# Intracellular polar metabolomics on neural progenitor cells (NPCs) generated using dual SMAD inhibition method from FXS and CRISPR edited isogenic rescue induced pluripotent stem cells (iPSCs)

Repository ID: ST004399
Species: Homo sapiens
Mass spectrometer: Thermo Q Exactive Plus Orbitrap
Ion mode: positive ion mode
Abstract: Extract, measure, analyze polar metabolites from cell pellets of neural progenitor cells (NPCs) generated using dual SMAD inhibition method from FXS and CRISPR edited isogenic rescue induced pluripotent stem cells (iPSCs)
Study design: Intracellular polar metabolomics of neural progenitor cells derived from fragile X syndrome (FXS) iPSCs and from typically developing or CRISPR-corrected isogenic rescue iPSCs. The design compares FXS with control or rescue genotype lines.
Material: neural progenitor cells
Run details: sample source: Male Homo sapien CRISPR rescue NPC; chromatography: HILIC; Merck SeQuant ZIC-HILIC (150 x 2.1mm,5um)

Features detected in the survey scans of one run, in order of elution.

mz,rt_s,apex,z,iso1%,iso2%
178.097,387,1.0e5,-,-,-
196.108,387,7.3e4,-,-,-
219.134,387,7.2e4,-,-,-
119.086,388,7.0e4,-,-,-
238.107,388,6.6e4,-,-,-
147.149,388,6.6e4,-,-,-
282.202,388,6.4e4,-,-,-
160.108,389,6.5e5,-,-,-
141.051,389,2.1e5,-,-,-
162.050,389,1.3e5,-,-,-
253.147,389,8.3e4,-,-,-
170.096,389,7.1e4,-,-,-
197.128,391,2.6e5,-,-,-
226.107,391,1.2e5,-,-,-
248.113,391,1.0e5,-,-,-
180.087,391,1.0e5,-,-,-
117.139,391,7.7e4,-,-,-
114.078,391,6.8e4,-,-,-
154.134,392,5.7e5,-,-,-
118.091,392,2.3e5,-,-,-
183.077,392,8.8e4,-,-,-
112.095,392,8.2e4,-,-,-
278.247,392,6.7e4,-,-,-
116.118,392,6.2e4,-,-,-
97.076,394,6.7e5,-,-,-
187.144,394,4.2e5,-,-,-
128.118,394,3.8e5,-,-,-
140.071,394,2.8e5,-,-,-
206.081,394,2.1e5,-,-,-
135.092,394,1.9e5,-,-,-
185.128,394,1.9e5,-,-,-
117.067,394,1.8e5,-,-,-
175.086,394,1.6e5,-,-,-
188.092,394,1.6e5,-,-,-
147.092,394,1.5e5,-,-,-
130.106,394,1.3e5,-,-,-
217.118,394,1.3e5,-,-,-
184.108,394,1.2e5,-,-,-
164.082,394,9.4e4,-,-,-
91.029,395,1.8e5,-,-,-
